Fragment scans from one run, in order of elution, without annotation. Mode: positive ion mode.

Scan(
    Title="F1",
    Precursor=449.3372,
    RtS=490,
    peak_mz=[59.063, 59.075, 419.834, 449.339],
    int=[43, 7, 6, 100]
)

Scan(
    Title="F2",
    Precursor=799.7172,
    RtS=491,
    peak_mz=[264.268, 265.270, 601.611, 618.619, 619.621, 637.630, 781.673],
    int=[13, 9, 11, 6, 38, 5, 100]
)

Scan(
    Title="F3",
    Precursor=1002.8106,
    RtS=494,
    peak_mz=[175.119, 354.411, 355.413, 356.415, 925.637, 925.677, 985.625, 985.657, 1002.807],
    int=[54, 19, 17, 4, 16, 6, 3, 10, 100]
)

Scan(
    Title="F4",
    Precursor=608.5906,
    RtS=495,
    peak_mz=[250.252, 264.269, 354.412, 572.567, 572.594, 590.585],
    int=[17, 25, 6, 5, 6, 100]
)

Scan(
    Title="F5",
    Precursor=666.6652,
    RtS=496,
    peak_mz=[264.268, 342.308, 343.312, 364.291, 365.295, 618.617, 630.619, 631.558, 648.629, 649.567],
    int=[26, 16, 9, 12, 8, 9, 28, 34, 100, 20]
)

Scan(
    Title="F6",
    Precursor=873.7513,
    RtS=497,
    peak_mz=[184.073, 688.632, 815.701],
    int=[17, 11, 100]
)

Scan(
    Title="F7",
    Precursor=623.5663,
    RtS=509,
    peak_mz=[264.268, 265.271, 339.289, 340.294, 341.304, 587.596, 605.541, 605.606],
    int=[27, 22, 15, 13, 6, 10, 7, 100]
)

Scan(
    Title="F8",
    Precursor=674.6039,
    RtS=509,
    peak_mz=[297.259, 315.269, 389.291, 389.309, 639.565, 639.607, 656.583, 656.632, 657.581, 674.611],
    int=[7, 13, 9, 24, 30, 7, 7, 15, 82, 100]
)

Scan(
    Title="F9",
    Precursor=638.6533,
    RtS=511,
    peak_mz=[59.061, 339.291, 341.302, 580.596, 602.580, 603.516, 603.543, 620.604, 621.477, 638.647],
    int=[7, 18, 5, 15, 5, 6, 15, 12, 4, 100]
)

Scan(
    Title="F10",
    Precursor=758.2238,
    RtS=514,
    peak_mz=[147.066, 184.070, 221.083, 281.051, 341.017, 355.071, 415.038, 429.087, 503.106, 758.221],
    int=[2, 2, 2, 13, 8, 4, 5, 8, 10, 100]
)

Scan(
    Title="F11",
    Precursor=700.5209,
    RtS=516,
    peak_mz=[207.032, 221.086, 282.278, 295.106, 297.099, 308.298, 369.126, 371.120, 683.231, 700.529],
    int=[14, 28, 100, 19, 12, 14, 19, 12, 12, 50]
)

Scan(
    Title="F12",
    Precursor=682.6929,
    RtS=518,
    peak_mz=[496.279, 497.275, 553.333, 608.377, 608.409, 609.395, 647.604, 664.452, 664.655, 665.467],
    int=[8, 8, 17, 4, 4, 31, 4, 4, 19, 100]
)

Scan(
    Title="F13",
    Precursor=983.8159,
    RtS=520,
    peak_mz=[280.264, 282.280, 308.294, 561.528, 587.540, 589.557, 700.528, 726.545, 896.708, 966.786],
    int=[16, 39, 32, 16, 23, 11, 7, 9, 38, 100]
)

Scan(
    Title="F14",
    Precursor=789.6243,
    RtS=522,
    peak_mz=[184.073, 185.078, 397.358, 604.537, 647.628, 648.635, 787.090],
    int=[53, 6, 5, 27, 6, 100, 5]
)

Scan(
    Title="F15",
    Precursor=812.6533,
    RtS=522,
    peak_mz=[264.267, 390.276, 392.291, 421.366, 423.382, 614.622, 632.632, 671.627, 794.688, 812.659],
    int=[10, 7, 7, 18, 16, 6, 22, 11, 46, 100]
)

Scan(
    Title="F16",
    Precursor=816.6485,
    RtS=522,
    peak_mz=[184.073, 185.077, 654.665, 675.629],
    int=[49, 6, 6, 100]
)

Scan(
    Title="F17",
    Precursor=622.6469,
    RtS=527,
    peak_mz=[264.269, 267.287, 268.298, 564.600, 586.581, 604.592, 604.632, 604.663, 605.588, 622.640],
    int=[8, 8, 5, 11, 4, 15, 17, 5, 4, 100]
)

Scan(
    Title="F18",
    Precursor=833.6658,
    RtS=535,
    peak_mz=[690.647, 691.650, 692.652, 833.674],
    int=[13, 13, 82, 100]
)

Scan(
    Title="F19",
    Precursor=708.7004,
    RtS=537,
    peak_mz=[59.063, 407.311, 409.333, 411.348, 435.347, 575.498, 603.535, 632.638, 691.579, 708.693],
    int=[9, 5, 12, 6, 5, 5, 12, 3, 2, 100]
)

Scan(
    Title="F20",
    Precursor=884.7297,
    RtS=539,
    peak_mz=[184.073, 320.331, 686.683, 704.691, 835.620, 836.622, 866.743, 872.710, 873.712, 874.716],
    int=[39, 8, 28, 32, 11, 11, 96, 56, 100, 50]
)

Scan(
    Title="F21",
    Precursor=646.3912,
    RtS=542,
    peak_mz=[264.271, 278.284, 292.301, 368.426, 441.289, 588.610, 628.603, 628.641],
    int=[7, 5, 7, 100, 4, 13, 11, 6]
)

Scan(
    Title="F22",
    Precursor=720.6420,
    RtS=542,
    peak_mz=[337.275, 339.291, 341.304, 419.351, 423.383, 579.533, 605.550, 685.613, 703.628, 720.649],
    int=[14, 13, 15, 16, 19, 13, 62, 100, 33, 99]
)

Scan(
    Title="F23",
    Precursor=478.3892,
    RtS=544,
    peak_mz=[88.113, 478.389],
    int=[100, 75]
)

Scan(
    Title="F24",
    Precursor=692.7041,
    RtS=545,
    peak_mz=[59.064, 301.140, 302.144, 413.267, 413.455, 414.265, 414.450, 577.514, 675.487, 692.698],
    int=[4, 8, 9, 29, 8, 34, 7, 100, 8, 46]
)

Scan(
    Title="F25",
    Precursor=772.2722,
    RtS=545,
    peak_mz=[184.075, 221.084, 281.051, 295.095, 369.120, 443.145, 592.573, 631.576, 754.616, 772.266],
    int=[39, 31, 13, 15, 9, 13, 8, 22, 14, 100]
)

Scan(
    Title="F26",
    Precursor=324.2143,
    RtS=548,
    peak_mz=[86.105, 99.078, 149.023, 181.072, 205.087, 205.097, 279.151, 279.171, 279.185],
    int=[12, 13, 100, 13, 30, 9, 41, 30, 16]
)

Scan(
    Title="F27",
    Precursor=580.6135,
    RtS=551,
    peak_mz=[301.140, 302.144, 548.573, 562.574],
    int=[99, 100, 14, 5]
)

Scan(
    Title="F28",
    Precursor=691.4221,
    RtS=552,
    peak_mz=[301.140, 413.266, 680.621, 691.418],
    int=[28, 100, 5, 32]
)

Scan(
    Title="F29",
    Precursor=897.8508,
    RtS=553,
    peak_mz=[184.073, 714.649, 792.733, 838.635, 897.851],
    int=[4, 6, 79, 14, 100]
)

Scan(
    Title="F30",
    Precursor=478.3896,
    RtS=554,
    peak_mz=[88.113, 478.387],
    int=[100, 80]
)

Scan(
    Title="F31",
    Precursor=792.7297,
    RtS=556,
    peak_mz=[264.265, 466.540, 607.554, 651.527, 732.541, 732.578, 734.595, 756.595, 775.596, 792.735],
    int=[2, 2, 12, 5, 2, 2, 2, 2, 4, 100]
)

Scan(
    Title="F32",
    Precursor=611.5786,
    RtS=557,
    peak_mz=[313.272, 369.339, 499.236, 565.605, 579.613, 579.633, 593.587, 594.573, 594.618, 611.577],
    int=[10, 2, 3, 2, 1, 2, 30, 2, 4, 100]
)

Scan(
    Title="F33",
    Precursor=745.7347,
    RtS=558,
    peak_mz=[354.417, 355.412, 466.535, 467.537, 604.542],
    int=[4, 6, 45, 100, 12]
)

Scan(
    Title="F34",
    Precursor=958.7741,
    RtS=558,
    peak_mz=[184.073, 680.620, 900.746],
    int=[6, 15, 100]
)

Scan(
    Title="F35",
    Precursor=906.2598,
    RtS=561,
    peak_mz=[207.032, 221.084, 281.049, 341.014, 355.069, 429.087, 503.110, 717.676, 818.818, 906.258],
    int=[1, 3, 3, 4, 11, 15, 1, 1, 1, 100]
)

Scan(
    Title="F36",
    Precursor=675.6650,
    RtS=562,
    peak_mz=[360.353, 640.631, 675.668],
    int=[16, 100, 12]
)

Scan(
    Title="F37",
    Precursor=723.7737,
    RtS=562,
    peak_mz=[337.276, 338.278, 339.290, 423.381, 424.388, 425.401, 426.403, 663.458, 688.632, 706.645],
    int=[18, 18, 6, 6, 9, 19, 32, 14, 100, 9]
)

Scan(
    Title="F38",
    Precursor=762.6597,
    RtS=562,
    peak_mz=[184.072, 185.077, 186.076, 463.381, 489.401, 491.411, 519.443, 575.501, 577.532, 680.622],
    int=[100, 12, 7, 9, 8, 18, 10, 26, 12, 87]
)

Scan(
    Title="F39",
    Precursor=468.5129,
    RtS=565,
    peak_mz=[62.063, 283.178, 380.386, 394.410, 394.428, 397.410, 451.365, 451.385, 451.451, 451.474],
    int=[23, 10, 100, 6, 5, 9, 11, 5, 35, 22]
)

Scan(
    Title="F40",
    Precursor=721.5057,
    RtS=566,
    peak_mz=[59.063, 397.266, 606.535, 606.559, 620.674, 634.671, 634.690, 663.634, 704.707, 721.509],
    int=[3, 1, 2, 6, 2, 1, 2, 15, 2, 100]
)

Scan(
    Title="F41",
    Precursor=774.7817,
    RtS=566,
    peak_mz=[184.072, 338.341, 339.288, 382.440, 383.443, 633.574, 659.593, 687.683, 731.490, 774.784],
    int=[55, 51, 64, 23, 34, 20, 25, 36, 17, 100]
)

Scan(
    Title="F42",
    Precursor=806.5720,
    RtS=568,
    peak_mz=[184.074, 366.377, 480.550, 501.681, 623.496, 623.519, 691.638, 691.669, 719.738, 806.577],
    int=[13, 3, 24, 3, 2, 3, 3, 6, 3, 100]
)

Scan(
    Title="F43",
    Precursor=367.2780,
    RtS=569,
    peak_mz=[88.113, 89.116, 322.310],
    int=[100, 33, 5]
)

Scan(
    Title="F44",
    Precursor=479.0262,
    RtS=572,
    peak_mz=[88.112, 89.117],
    int=[100, 13]
)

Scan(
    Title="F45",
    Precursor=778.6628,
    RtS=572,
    peak_mz=[221.049, 389.306, 473.331, 480.550, 725.612, 743.622, 760.640, 761.610, 761.642, 778.652],
    int=[16, 4, 26, 5, 11, 86, 4, 4, 8, 100]
)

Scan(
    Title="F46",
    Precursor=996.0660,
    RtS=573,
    peak_mz=[264.267, 480.550, 577.573, 977.857, 996.069],
    int=[5, 38, 5, 100, 30]
)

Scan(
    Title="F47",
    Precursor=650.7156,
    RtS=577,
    peak_mz=[59.063, 592.641],
    int=[13, 100]
)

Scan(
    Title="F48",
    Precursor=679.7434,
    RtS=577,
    peak_mz=[88.113, 592.639, 679.744],
    int=[10, 100, 40]
)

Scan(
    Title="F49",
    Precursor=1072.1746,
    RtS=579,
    peak_mz=[480.549, 1053.894, 1054.903, 1072.179],
    int=[100, 18, 14, 32]
)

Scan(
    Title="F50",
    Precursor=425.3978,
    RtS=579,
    peak_mz=[57.073, 81.068, 123.116, 283.320, 300.324, 301.329, 369.362, 425.398],
    int=[1, 1, 1, 1, 9, 18, 2, 100]
)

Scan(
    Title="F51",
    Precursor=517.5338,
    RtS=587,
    peak_mz=[67.056, 121.097, 125.124, 127.112, 135.121, 457.295, 496.551, 496.574, 499.528, 517.538],
    int=[2, 2, 2, 2, 2, 6, 1, 5, 22, 100]
)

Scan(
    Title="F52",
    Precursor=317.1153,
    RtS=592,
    peak_mz=[59.059, 196.921, 256.965, 300.257],
    int=[5, 18, 100, 34]
)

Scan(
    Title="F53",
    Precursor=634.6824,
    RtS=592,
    peak_mz=[264.270, 291.232, 602.615, 604.594, 616.594, 616.622, 617.425, 617.621, 632.651, 634.684],
    int=[3, 1, 1, 1, 2, 2, 2, 2, 1, 100]
)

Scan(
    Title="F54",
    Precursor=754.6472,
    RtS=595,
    peak_mz=[409.380, 454.434, 455.431, 481.425, 495.443, 508.581, 509.457, 523.478, 537.487, 719.685],
    int=[38, 32, 18, 40, 40, 23, 57, 18, 22, 100]
)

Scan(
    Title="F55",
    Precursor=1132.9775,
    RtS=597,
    peak_mz=[508.578, 509.589, 510.588, 511.588, 630.607, 1047.881, 1056.917, 1072.900, 1074.924, 1074.958],
    int=[16, 18, 13, 25, 15, 14, 100, 23, 17, 23]
)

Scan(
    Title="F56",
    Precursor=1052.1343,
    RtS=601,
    peak_mz=[508.582, 624.631, 625.626, 1033.922, 1052.134],
    int=[100, 4, 9, 27, 86]
)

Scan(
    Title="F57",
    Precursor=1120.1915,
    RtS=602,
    peak_mz=[508.581, 657.650, 1101.949, 1102.936, 1114.927, 1120.193],
    int=[100, 4, 59, 4, 25, 11]
)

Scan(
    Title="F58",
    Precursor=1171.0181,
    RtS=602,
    peak_mz=[508.582, 1171.029],
    int=[100, 61]
)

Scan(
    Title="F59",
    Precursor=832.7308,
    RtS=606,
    peak_mz=[533.454, 535.472, 547.470, 559.468, 561.487, 573.487, 575.499, 647.605, 814.799, 832.739],
    int=[7, 9, 8, 5, 22, 4, 11, 3, 4, 100]
)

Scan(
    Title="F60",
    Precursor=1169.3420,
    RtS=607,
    peak_mz=[59.061, 508.573, 508.598, 509.581, 522.603, 523.596, 534.595, 535.598, 901.729, 1169.336],
    int=[3, 4, 2, 7, 2, 3, 32, 23, 4, 100]
)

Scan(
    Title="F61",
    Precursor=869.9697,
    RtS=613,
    peak_mz=[184.076, 522.615, 535.589, 565.798, 590.646, 591.655, 597.479, 684.594, 782.568, 792.746],
    int=[100, 71, 21, 28, 33, 80, 22, 31, 21, 42]
)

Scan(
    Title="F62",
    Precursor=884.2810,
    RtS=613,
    peak_mz=[578.811, 579.822, 580.831, 581.836, 582.840, 611.878, 612.889, 613.893, 881.446, 884.287],
    int=[2, 25, 21, 10, 2, 13, 9, 3, 2, 100]
)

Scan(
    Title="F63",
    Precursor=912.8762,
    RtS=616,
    peak_mz=[522.596, 608.859, 609.862, 612.886, 613.892, 634.723, 827.702, 854.714],
    int=[100, 12, 7, 6, 4, 9, 6, 5]
)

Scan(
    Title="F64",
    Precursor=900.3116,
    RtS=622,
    peak_mz=[577.515, 578.526, 600.510, 601.518, 602.524, 603.533, 626.519, 883.773, 900.318],
    int=[7, 11, 6, 100, 5, 45, 5, 12, 7]
)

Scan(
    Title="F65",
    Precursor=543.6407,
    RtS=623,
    peak_mz=[59.064, 508.334],
    int=[5, 100]
)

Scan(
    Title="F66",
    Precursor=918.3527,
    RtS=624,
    peak_mz=[611.915, 612.884, 613.890, 614.898, 615.521, 615.892, 915.418, 918.349],
    int=[5, 35, 100, 36, 5, 25, 4, 79]
)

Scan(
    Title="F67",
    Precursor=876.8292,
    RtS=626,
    peak_mz=[575.503, 576.507, 577.511, 578.522, 579.525, 602.523, 603.527, 604.537, 605.540, 859.770],
    int=[28, 82, 100, 54, 56, 62, 79, 19, 24, 22]
)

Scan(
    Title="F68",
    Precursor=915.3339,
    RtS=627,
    peak_mz=[609.867, 610.872, 611.879, 612.885, 613.891, 614.895, 915.332],
    int=[10, 64, 66, 49, 22, 3, 100]
)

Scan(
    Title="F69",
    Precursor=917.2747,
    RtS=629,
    peak_mz=[611.880, 612.886, 613.893, 614.895],
    int=[13, 100, 68, 7]
)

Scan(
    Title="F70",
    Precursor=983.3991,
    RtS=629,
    peak_mz=[88.115, 184.067, 882.734, 882.767, 923.316, 923.345, 924.323, 925.315, 925.333, 983.401],
    int=[15, 7, 7, 14, 40, 21, 8, 23, 27, 100]
)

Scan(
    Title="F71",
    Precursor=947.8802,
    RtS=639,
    peak_mz=[88.113, 610.869, 611.883, 612.880, 642.923, 643.522, 643.937, 644.942, 645.945, 947.867],
    int=[7, 5, 19, 23, 13, 8, 38, 29, 8, 100]
)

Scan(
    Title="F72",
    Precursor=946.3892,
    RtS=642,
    peak_mz=[564.655, 609.867, 610.872, 611.877, 641.923, 642.919, 642.943, 644.931, 928.894, 946.381],
    int=[6, 14, 6, 12, 17, 11, 10, 6, 7, 100]
)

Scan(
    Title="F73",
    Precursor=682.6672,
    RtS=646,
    peak_mz=[564.645, 665.461, 682.672],
    int=[100, 10, 10]
)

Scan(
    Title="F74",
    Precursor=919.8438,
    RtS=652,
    peak_mz=[592.538, 603.536, 604.541, 606.547, 618.553, 619.566, 620.566, 632.568, 646.594, 919.851],
    int=[3, 6, 12, 2, 2, 11, 30, 2, 2, 100]
)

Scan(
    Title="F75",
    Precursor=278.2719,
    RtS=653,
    peak_mz=[98.977, 121.028, 149.022, 158.013, 205.084],
    int=[10, 4, 100, 33, 16]
)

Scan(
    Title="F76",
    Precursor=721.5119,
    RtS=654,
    peak_mz=[59.063, 372.371, 397.275, 451.213, 580.526, 606.553, 623.499, 704.689, 704.749, 721.506],
    int=[2, 1, 1, 1, 2, 13, 1, 1, 1, 100]
)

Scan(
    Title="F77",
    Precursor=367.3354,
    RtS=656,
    peak_mz=[88.113, 89.116, 367.338],
    int=[100, 33, 18]
)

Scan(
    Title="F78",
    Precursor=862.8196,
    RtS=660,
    peak_mz=[561.518, 563.534, 565.556, 577.516, 589.554, 591.570, 603.535, 677.646, 845.793, 862.811],
    int=[5, 34, 25, 9, 46, 22, 5, 7, 9, 100]
)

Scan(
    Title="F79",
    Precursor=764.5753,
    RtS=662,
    peak_mz=[102.128, 442.461, 579.527, 592.669, 592.694, 593.673, 594.693, 623.504, 747.788, 764.581],
    int=[10, 4, 6, 4, 4, 6, 3, 11, 8, 100]
)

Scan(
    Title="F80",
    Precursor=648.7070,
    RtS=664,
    peak_mz=[264.266, 590.767, 592.674, 593.697, 594.087, 594.269, 594.460, 595.534, 613.562, 648.700],
    int=[2, 2, 12, 1, 5, 1, 2, 1, 1, 100]
)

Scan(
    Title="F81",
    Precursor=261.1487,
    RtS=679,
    peak_mz=[98.975, 99.979, 140.004, 142.037, 159.031, 159.999, 160.035, 200.960, 201.022, 242.966],
    int=[100, 38, 19, 29, 22, 21, 21, 19, 22, 48]
)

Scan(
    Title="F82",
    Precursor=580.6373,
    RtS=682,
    peak_mz=[300.326, 301.141, 302.145, 338.380, 384.422, 426.469, 492.553, 580.641],
    int=[5, 77, 80, 4, 24, 34, 3, 100]
)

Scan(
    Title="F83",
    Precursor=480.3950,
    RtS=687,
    peak_mz=[88.113, 89.115, 167.993, 339.290, 462.244, 462.272, 480.395],
    int=[49, 24, 17, 61, 7, 7, 100]
)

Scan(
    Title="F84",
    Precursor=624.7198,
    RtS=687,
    peak_mz=[300.327, 301.330, 302.333],
    int=[66, 100, 46]
)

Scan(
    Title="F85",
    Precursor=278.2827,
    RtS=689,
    peak_mz=[98.975, 149.022, 158.012, 205.084, 218.071],
    int=[11, 100, 30, 15, 5]
)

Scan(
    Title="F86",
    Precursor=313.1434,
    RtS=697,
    peak_mz=[91.055, 121.029, 128.952, 149.023, 205.084, 269.034, 281.257, 295.231, 296.217, 313.148],
    int=[79, 5, 4, 100, 31, 13, 6, 7, 5, 46]
)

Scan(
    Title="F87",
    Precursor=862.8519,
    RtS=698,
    peak_mz=[519.505, 533.529, 563.570, 577.598, 589.598, 591.607, 603.616, 605.630, 677.630, 862.860],
    int=[2, 17, 7, 2, 7, 50, 4, 3, 4, 100]
)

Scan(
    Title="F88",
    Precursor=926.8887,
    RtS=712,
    peak_mz=[648.736],
    int=[100]
)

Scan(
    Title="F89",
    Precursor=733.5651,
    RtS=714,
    peak_mz=[184.073, 185.074, 272.282, 338.391, 548.330, 592.557, 716.493, 716.587, 731.391, 733.562],
    int=[14, 2, 1, 1, 2, 3, 1, 1, 1, 100]
)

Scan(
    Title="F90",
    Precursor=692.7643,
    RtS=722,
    peak_mz=[300.326, 301.142, 302.144, 328.358, 370.404, 413.266, 414.269, 454.497, 577.517, 692.763],
    int=[8, 11, 8, 30, 7, 24, 35, 6, 25, 100]
)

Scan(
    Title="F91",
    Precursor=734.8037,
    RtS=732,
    peak_mz=[184.073, 244.263, 272.294, 282.313, 286.312, 310.346, 312.362, 328.360, 691.521, 734.810],
    int=[11, 3, 1, 1, 1, 1, 1, 2, 1, 100]
)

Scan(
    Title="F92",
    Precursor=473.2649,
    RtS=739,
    peak_mz=[59.063, 88.113, 226.992, 301.141, 305.133, 357.150, 361.192, 413.266, 417.254, 473.266],
    int=[12, 4, 3, 4, 3, 3, 5, 28, 3, 100]
)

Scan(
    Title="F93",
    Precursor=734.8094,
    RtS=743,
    peak_mz=[184.073, 244.263, 272.295, 282.315, 286.309, 300.326, 312.362, 328.357, 454.501, 734.810],
    int=[11, 2, 2, 4, 2, 4, 1, 3, 1, 100]
)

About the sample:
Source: Mus musculus
Study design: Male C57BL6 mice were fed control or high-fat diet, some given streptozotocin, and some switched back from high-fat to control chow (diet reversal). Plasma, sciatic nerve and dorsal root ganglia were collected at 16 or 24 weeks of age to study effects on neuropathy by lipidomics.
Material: sciatic nerve
Strain: C57BL/6
Treatment: high-fat diet, diet reversed to control
Time: 24 weeks of age
Project: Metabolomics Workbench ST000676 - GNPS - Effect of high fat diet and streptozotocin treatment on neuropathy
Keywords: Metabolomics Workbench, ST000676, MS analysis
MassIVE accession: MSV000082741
